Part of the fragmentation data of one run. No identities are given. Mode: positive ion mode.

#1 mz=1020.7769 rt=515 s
101.0976,449
115.1094,735
173.1449,765
184.8830,449
312.1544,510
325.8051,653
339.1877,541
367.2787,582
369.2204,500
391.1809,459
448.3102,571
551.4154,510
659.4171,551
687.3549,531
803.2167,582
1016.6467,459
1018.6480,459
1020.7642,1000

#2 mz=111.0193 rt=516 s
88.0014,368
97.0104,568
98.0073,576
99.9793,504
100.0091,1000
100.0946,320
103.1103,48
106.0124,440
107.0245,400
111.0201,552

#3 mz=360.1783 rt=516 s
105.0308,195
151.1513,167
158.9657,376
162.1369,143
162.9048,171
163.0731,1000
163.9621,67
164.0756,324
172.0837,276
198.0880,162
226.9548,262
237.9884,195
238.9954,233
279.1973,157
280.8740,152
291.1987,181
315.1891,243
345.3256,157

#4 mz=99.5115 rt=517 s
81.9963,87
88.0220,710
97.0101,1000

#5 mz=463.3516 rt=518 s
89.0583,514
95.0833,467
145.0144,514
147.1118,505
149.0204,561
149.1345,486
162.9050,607
172.1386,561
177.1087,477
183.2119,589
185.8845,477
225.1541,467
292.1971,561
397.2238,514
425.2415,514
427.3571,645
447.3848,505
463.3570,1000

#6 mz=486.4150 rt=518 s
99.0789,391
107.0884,487
109.0994,522
131.9890,565
155.0798,400
185.8872,504
193.1237,574
195.1391,452
232.1186,530
233.1104,522
253.2088,461
291.2362,400
323.8097,426
420.9603,435
425.3534,452
450.3667,443
479.2023,426
484.3790,1000

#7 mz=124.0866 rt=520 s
124.0480,624
124.0873,1000
124.5844,247

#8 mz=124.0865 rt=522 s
83.0582,139
124.0857,1000

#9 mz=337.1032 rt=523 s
121.0987,249
128.1058,249
147.1168,215
149.0569,268
151.1051,332
163.1513,288
179.1838,229
200.1276,127
203.1424,263
218.9190,298
252.0936,205
269.1715,366
293.2824,205
320.2781,185
334.0200,29
337.1078,1000

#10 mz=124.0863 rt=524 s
123.0876,186
123.9660,149
124.0346,212
124.0872,1000

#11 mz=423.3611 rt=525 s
80.9467,786
121.0944,771
149.1352,971
165.0869,786
180.9953,1000
183.0659,800
191.0015,814
207.1801,771
216.9265,814
237.1138,872
242.8448,771
315.2887,743
396.2306,843
397.0105,757
400.2254,986
405.3562,872
417.1681,771
423.3667,943

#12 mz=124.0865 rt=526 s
102.5057,218
105.6838,21
122.4697,169
124.0847,1000

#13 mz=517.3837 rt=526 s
105.0696,251
133.0829,246
140.0660,267
173.0762,308
182.1255,241
189.1621,267
199.1331,282
233.1131,231
242.9071,220
261.1146,256
261.1430,390
301.1750,256
311.1858,267
320.1178,215
376.0975,302
514.4114,344
515.3608,272
517.3873,1000

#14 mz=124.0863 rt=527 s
123.0954,172
123.9615,160
124.0383,408
124.0866,1000
124.1254,40

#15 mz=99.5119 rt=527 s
97.0083,408
99.5121,1000

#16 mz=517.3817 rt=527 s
95.0837,436
169.1240,447
182.8884,638
206.8940,606
216.9205,617
233.1103,510
261.1451,500
262.1439,723
278.9123,479
320.8726,521
347.1869,447
351.2399,489
352.8139,479
402.7985,745
417.3588,585
457.2829,447
468.7596,500
515.3542,1000

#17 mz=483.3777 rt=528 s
89.0621,471
92.9209,428
113.1312,421
125.0596,364
183.2111,322
235.2368,314
262.8750,322
284.8163,357
303.1554,357
315.0345,343
331.0330,350
343.2201,343
413.2549,350
422.8023,386
439.8069,300
450.4347,307
480.3916,371
483.3771,1000

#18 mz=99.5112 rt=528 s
99.0554,736
99.5125,1000

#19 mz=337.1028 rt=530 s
135.0072,111
151.0929,108
195.1280,95
200.8623,138
228.8864,133
240.8248,15
270.7720,73
316.7091,108
319.2827,123
335.2127,113
337.1042,1000

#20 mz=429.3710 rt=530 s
95.0853,187
123.0777,276
144.0824,250
163.1462,172
176.1129,224
226.9506,160
239.1833,194
242.2769,179
243.1374,187
244.1464,168
280.1952,209
299.1432,205
302.1351,198
315.1508,179
341.3185,224
353.6732,175
427.3095,325
429.3771,1000

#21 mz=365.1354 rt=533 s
133.0876,267
140.0712,513
158.9759,440
184.8885,240
185.0291,167
186.1015,320
208.8917,280
226.9536,287
264.8770,247
344.1855,267
363.2177,233
365.1321,1000

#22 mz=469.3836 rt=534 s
136.9125,191
162.0915,359
221.0919,197
239.2538,178
241.9334,259
250.2490,408
251.2576,272
256.8852,214
267.1010,197
269.2659,197
302.8229,204
354.8665,240
447.7465,201
450.3836,191
450.4322,233
451.3827,201
465.7382,201
469.3799,1000

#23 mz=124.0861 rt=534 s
83.0582,433
124.0854,1000

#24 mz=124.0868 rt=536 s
123.0991,172
123.9659,112
124.0390,157
124.0873,1000

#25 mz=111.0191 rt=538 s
98.0073,659
99.8939,212
100.0111,577
109.0217,1000

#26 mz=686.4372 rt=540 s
102.0614,112
175.9572,131
215.1352,120
225.1990,108
237.1614,131
253.2216,129
271.1909,127
323.2484,149
326.2505,116
331.2462,159
402.7185,137
434.7808,127
465.7470,118
481.3635,125
511.0429,141
513.9231,120
536.8553,110
686.4368,1000

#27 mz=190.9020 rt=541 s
190.1287,1000
191.0646,877
191.1031,753

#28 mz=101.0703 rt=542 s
101.0706,1000

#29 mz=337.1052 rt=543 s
80.9503,259
82.9496,249
101.0598,164
121.0965,333
128.0879,281
161.1062,302
198.1108,281
213.1833,159
240.2515,434
242.2059,201
245.0948,222
268.8620,249
297.2347,281
319.2936,249
334.7254,222
335.1729,148
335.2275,328
337.1016,1000

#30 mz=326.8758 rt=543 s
90.9734,1000
92.9803,281
153.0911,250
158.9644,585
162.9027,396
173.0896,335
200.9526,226
204.8689,262
211.8849,317
231.0662,354
261.8930,323
265.1718,238
268.1063,287
275.1668,329
280.8080,268
309.2361,348
325.2052,189
325.2729,354

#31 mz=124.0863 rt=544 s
100.9158,80
118.1568,78
124.0851,1000

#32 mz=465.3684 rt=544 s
90.9765,236
99.0469,283
128.1485,232
134.1032,274
160.1235,279
163.0751,245
183.2111,253
226.9518,532
239.1463,266
258.7462,249
275.1595,270
285.8504,266
293.1836,270
303.8271,287
310.3064,236
354.8254,240
448.3275,308
465.3751,1000

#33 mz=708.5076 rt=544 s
140.0637,658
177.1644,509
202.8987,509
269.2441,807
291.2263,544
336.9273,570
352.9146,544
366.2131,535
383.1370,544
384.1454,781
387.2477,509
439.2039,781
495.2566,693
551.3250,1000
663.4631,973
664.4556,509
665.4450,500
708.5040,772

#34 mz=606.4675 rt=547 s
94.0318,332
106.9548,359
115.1104,1000
116.1214,365
117.0901,613
118.0934,591
150.9975,403
173.1498,630
185.1373,381
214.1551,354
215.1264,348
228.2071,403
255.2402,702
270.2161,376
270.2553,354
597.8792,354
598.4626,337
606.4628,503

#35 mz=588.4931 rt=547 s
103.0720,203
117.0508,196
195.1307,203
205.1134,290
226.9521,210
232.1975,261
239.2262,221
272.2591,210
276.1897,221
280.1984,203
285.1752,232
388.8414,232
425.3606,199
487.4582,210
573.5316,203
585.4232,214
585.9476,264
588.4921,1000

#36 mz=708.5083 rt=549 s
157.1278,421
184.8885,462
237.1706,365
251.0403,400
268.2362,441
269.2468,973
271.2334,448
283.2659,476
344.0896,372
421.2134,365
499.9229,365
548.7303,365
550.0023,455
551.3309,469
607.3846,510
663.4497,586
669.5022,414
706.6301,1000

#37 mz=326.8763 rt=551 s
90.9764,845
148.0394,474
158.9645,1000
177.9168,267
190.9027,448
202.8961,379
231.8767,448
232.8950,388
233.9063,638
244.8926,474
263.0363,543
267.0981,345
300.2997,233
304.0422,422
309.1172,500
311.2950,371

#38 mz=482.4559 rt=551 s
80.9543,295
90.9785,202
148.9321,198
151.0930,275
190.0219,302
226.9567,198
236.2342,426
252.2705,190
262.8300,198
264.2681,1000
266.2476,205
277.2548,267
283.2952,194
333.8276,205
434.7728,236
452.8345,298
464.4450,481
465.4396,236

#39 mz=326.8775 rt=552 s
90.9775,1000
102.1359,345
107.9627,303
113.0594,416
158.9640,803
161.0659,211
217.0906,324
224.8802,430
261.8899,303
275.1670,225
279.9061,338
282.3059,380
293.1670,352
293.2521,380
307.1109,225
308.8937,211
309.9533,310
325.3253,260

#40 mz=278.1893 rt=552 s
91.0544,565
105.0698,981
107.9627,259
129.0685,657
149.0329,463
155.0826,500
197.1551,370
205.0853,398
233.1713,444
233.8943,1000
234.1376,417
235.9174,333
261.8867,361

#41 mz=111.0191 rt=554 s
97.0083,861
98.0016,1000
100.0133,338
106.0133,877

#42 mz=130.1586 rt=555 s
98.9605,329
100.0750,273
100.9180,37
111.0205,658
115.9632,304
116.9694,292
130.1610,1000

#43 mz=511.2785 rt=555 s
142.9395,1000
149.1276,268
162.9053,335
174.1401,392
184.8889,268
190.9027,289
216.9150,283
221.1368,263
289.1306,263
344.1566,247
385.8373,268
398.8231,258
417.8428,335
490.4836,263
493.4599,283
494.4128,304
509.4497,335
511.2845,278

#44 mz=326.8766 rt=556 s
90.9754,1000
139.1127,556
158.8058,326
158.9584,400
159.0012,541
159.9703,326
162.9078,333
167.1008,422
184.8834,378
191.0895,422
212.8817,355
213.0093,326
213.1109,467
233.9004,304
251.9109,467
282.8138,370
284.9139,326
310.8359,289

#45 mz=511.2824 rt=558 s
89.0602,92
133.0843,92
135.0049,132
142.9373,1000
144.9306,101
175.9493,92
226.9476,94
237.2441,98
295.8891,92
306.8980,198
382.8358,94
425.1311,112
442.8721,91
464.1225,94
464.7094,96
493.3990,103
509.5071,96
511.2808,156

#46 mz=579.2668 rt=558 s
101.0937,186
117.0943,189
143.1152,164
164.9189,1000
164.9424,170
210.9251,271
217.0815,151
265.2557,186
284.2930,180
289.9351,183
308.8933,167
310.3169,158
315.3131,158
363.1873,202
562.5397,158
566.7155,183
576.4949,596
577.5009,401

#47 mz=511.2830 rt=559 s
88.9776,103
90.9822,131
123.1218,79
136.1181,90
142.9378,1000
144.9384,85
175.9572,90
190.8986,90
227.9519,84
236.2298,112
278.1656,84
306.8979,97
319.0553,90
334.8996,79
424.7213,92
442.8470,80
509.4397,110
511.2773,122

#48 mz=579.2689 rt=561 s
110.0713,239
123.0821,235
130.0934,259
142.9350,348
145.0982,255
164.9200,1000
165.9179,255
166.9155,348
210.9258,429
228.8953,235
242.9394,263
255.2723,243
269.1844,247
324.2847,320
545.5367,259
562.5164,559
576.4894,243
577.5166,263

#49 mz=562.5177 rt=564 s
88.0425,182
96.0882,167
158.9639,219
199.1752,193
219.2042,173
237.2133,179
251.3143,190
262.2551,167
263.2379,205
264.2366,268
264.2722,225
280.2611,501
324.2921,282
356.8503,184
398.7864,170
515.9890,182
556.9143,170
562.5162,1000

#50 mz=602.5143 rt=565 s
96.9318,233
101.0615,254
158.9632,271
164.9742,233
185.1154,271
225.1778,217
253.2185,250
254.2187,242
271.2593,258
273.1846,233
284.8115,262
311.2943,229
356.2945,238
537.8270,225
599.6346,221
599.9316,271
600.4309,258
602.5126,1000

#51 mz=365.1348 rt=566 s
90.9727,207
158.8106,75
158.9685,225
163.1158,154
179.0934,238
184.8849,273
208.0336,141
226.9537,189
227.9491,172
243.1008,207
294.2842,159
298.8855,203
303.9139,150
320.8586,198
347.2758,238
362.8239,154
363.1724,234
365.1357,1000

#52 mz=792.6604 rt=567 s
101.0697,515
113.0614,507
216.9206,463
251.8696,709
255.2313,515
269.2368,530
281.2495,739
309.2737,507
342.9145,425
344.2558,567
404.2401,433
477.6940,440
482.3107,492
625.6738,463
790.1442,560
790.6674,1000
790.8876,537
792.6696,858

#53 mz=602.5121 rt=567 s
132.9868,385
146.0746,427
194.9921,573
217.1402,479
298.8683,487
368.8658,410
376.3293,470
397.2520,436
400.7982,453
411.3537,436
411.4505,419
474.1508,427
476.8471,453
523.2445,410
527.3999,496
583.2132,419
600.5153,436
602.5102,1000

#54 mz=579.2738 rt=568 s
118.8364,285
133.0808,215
142.9388,224
164.9203,1000
164.9592,232
166.9183,281
196.1570,313
233.1681,215
240.8990,264
282.2790,260
326.3083,240
342.7838,309
418.7979,268
469.3668,272
538.9490,232
545.5084,228
562.5098,289
577.4458,415

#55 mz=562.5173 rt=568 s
87.0549,607
99.1147,547
158.9697,487
165.0920,487
175.1409,487
202.0644,727
226.9551,820
227.2174,530
244.1683,504
254.2795,590
270.2033,590
325.2964,521
326.8687,504
542.5131,727
559.3996,581
560.4439,983
560.5221,1000
562.5233,632

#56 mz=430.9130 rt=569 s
80.9502,212
90.9784,227
96.9222,201
158.9560,183
163.1109,205
165.0902,353
191.1086,187
204.9969,187
215.1412,209
219.1397,183
219.1721,183
226.9515,1000
264.0464,234
282.8871,176
411.3618,183
429.2278,198
429.3144,198
429.3674,270

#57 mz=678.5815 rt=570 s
116.0487,460
142.9369,798
164.9260,589
175.1330,1000
216.9206,581
235.2063,452
253.8200,573
255.2324,766
311.2914,427
319.7448,403
320.2498,476
342.8299,476
361.2542,436
395.3564,508
610.4325,411
676.3943,411
676.6222,645
678.5828,750

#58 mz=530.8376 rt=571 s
90.9746,783
142.9372,1000
219.0602,783
227.2123,652
236.9228,928
255.2281,609
272.2429,725
281.2544,710
313.2832,580
346.7907,652
370.3028,942
431.0542,667
434.3997,870
462.7703,652
477.1857,667
485.3497,768
486.3794,580
515.0236,580

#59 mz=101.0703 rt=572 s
100.9058,259
101.0017,276
101.0702,1000
101.0876,272

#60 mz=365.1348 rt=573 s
90.9670,257
90.9879,243
138.9062,167
158.9601,262
167.0826,233
206.8682,214
208.9176,224
226.9476,557
227.9550,157
230.1151,190
296.8670,386
320.8547,171
320.8796,181
328.0700,262
347.3202,186
348.3175,248
363.2063,195
365.1365,1000

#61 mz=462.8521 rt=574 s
90.9785,371
158.9636,377
174.0218,270
188.9709,251
190.9271,293
226.9511,1000
257.2487,281
265.1942,216
284.8262,497
294.9461,270
307.2568,270
329.2377,293
362.7215,281
392.0114,347
405.3279,222
413.9987,234
443.2571,258
447.4355,228

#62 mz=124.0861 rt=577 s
101.9309,90
124.0861,1000

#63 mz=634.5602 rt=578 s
101.1016,357
159.1188,408
227.1976,694
228.9525,376
255.2318,618
256.2103,369
256.2349,458
260.2770,490
272.2066,408
281.2511,376
299.2944,350
327.2819,376
381.3242,427
468.8023,427
496.7765,395
501.1237,471
579.4311,350
634.5645,1000

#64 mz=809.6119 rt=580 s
108.0844,557
115.1104,1000
133.0853,609
213.1250,530
233.1769,565
246.8436,522
284.2679,617
297.2790,557
303.8166,557
359.2541,530
365.1324,574
472.7662,565
523.4851,557
639.9303,617
718.5453,644
735.4939,574
807.1378,626
809.6116,826

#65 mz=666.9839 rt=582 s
117.0884,887
158.9615,748
173.1154,565
173.1512,1000
214.1593,548
226.9524,817
233.1756,557
241.2041,522
243.1749,696
269.7195,557
270.2159,617
271.9376,600
289.2008,522
297.2754,591
310.8913,522
655.9860,609
665.4444,626
666.9877,939

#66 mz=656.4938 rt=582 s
115.1060,439
158.9658,1000
171.0969,439
177.1193,455
185.1318,496
187.1116,545
219.1718,463
244.1617,488
272.2556,431
284.8115,447
321.2783,740
351.2469,463
414.2896,610
444.7270,463
460.7577,504
525.4060,585
646.5044,634
656.4847,463

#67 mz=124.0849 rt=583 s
107.0616,64
124.0866,1000

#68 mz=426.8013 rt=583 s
90.9764,1000
101.0556,396
165.0918,275
184.8911,463
190.9053,429
195.1250,477
208.9088,215
233.1464,315
258.8824,463
259.8857,221
260.0395,228
281.1274,235
284.8192,302
301.2060,262
310.8456,335
362.8310,289
383.3257,302
410.2853,376

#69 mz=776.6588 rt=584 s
157.1249,504
158.9632,504
163.1384,642
190.9012,480
206.8937,455
226.9501,455
233.1760,967
255.2263,1000
281.2472,561
307.2648,480
391.7355,537
488.7667,512
613.9188,471
688.5124,455
773.4568,480
773.5438,480
774.5607,577
776.6571,821

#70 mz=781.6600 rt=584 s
90.0591,561
117.0916,960
127.1108,537
140.0683,528
161.0453,585
255.2317,659
269.2470,732
283.2646,756
291.2226,626
316.8432,545
371.2286,577
430.9505,512
547.8268,577
737.4950,585
756.1996,504
766.5009,504
779.5671,821
781.6580,1000

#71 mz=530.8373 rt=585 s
90.9827,679
158.9631,844
183.1327,395
184.8828,514
190.9075,477
208.9114,395
226.9507,1000
231.1380,569
279.8785,486
280.9005,542
281.2471,459
344.7826,596
392.7745,385
395.0906,550
416.7935,367
420.7925,440
471.2322,376
513.4906,523

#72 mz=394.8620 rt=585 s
90.9780,374
99.1124,313
107.9685,247
158.9639,1000
161.0780,429
172.1175,212
179.1808,364
184.8909,237
226.9472,303
241.1946,217
250.1870,273
256.9645,217
264.8409,263
309.8892,263
322.2443,227
350.8666,258
377.3272,480
393.2908,258

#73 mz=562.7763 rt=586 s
128.9508,564
200.9522,333
223.9476,393
226.9526,1000
245.7889,479
268.1676,376
310.3026,547
340.1549,333
346.7828,427
354.8214,342
402.7581,402
424.8029,333
433.3349,376
447.0021,496
497.7115,342
514.7116,513
542.4890,393
560.4994,556

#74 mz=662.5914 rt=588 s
214.1568,423
239.1342,454
251.1823,356
255.2333,761
281.2468,632
282.2489,356
283.2655,988
307.2605,344
335.2129,479
359.2657,374
401.2601,380
420.3167,485
444.8283,411
538.3446,374
594.3997,350
657.1536,429
660.5981,429
662.5922,1000

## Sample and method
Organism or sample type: Homo sapiens
Mass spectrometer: maXis
Time: week 8
Treatment: personal products resumed
Material: skin swab, Foot
Method: C18 positive ESI, maXis Q-TOF
Clinical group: healthy
Study: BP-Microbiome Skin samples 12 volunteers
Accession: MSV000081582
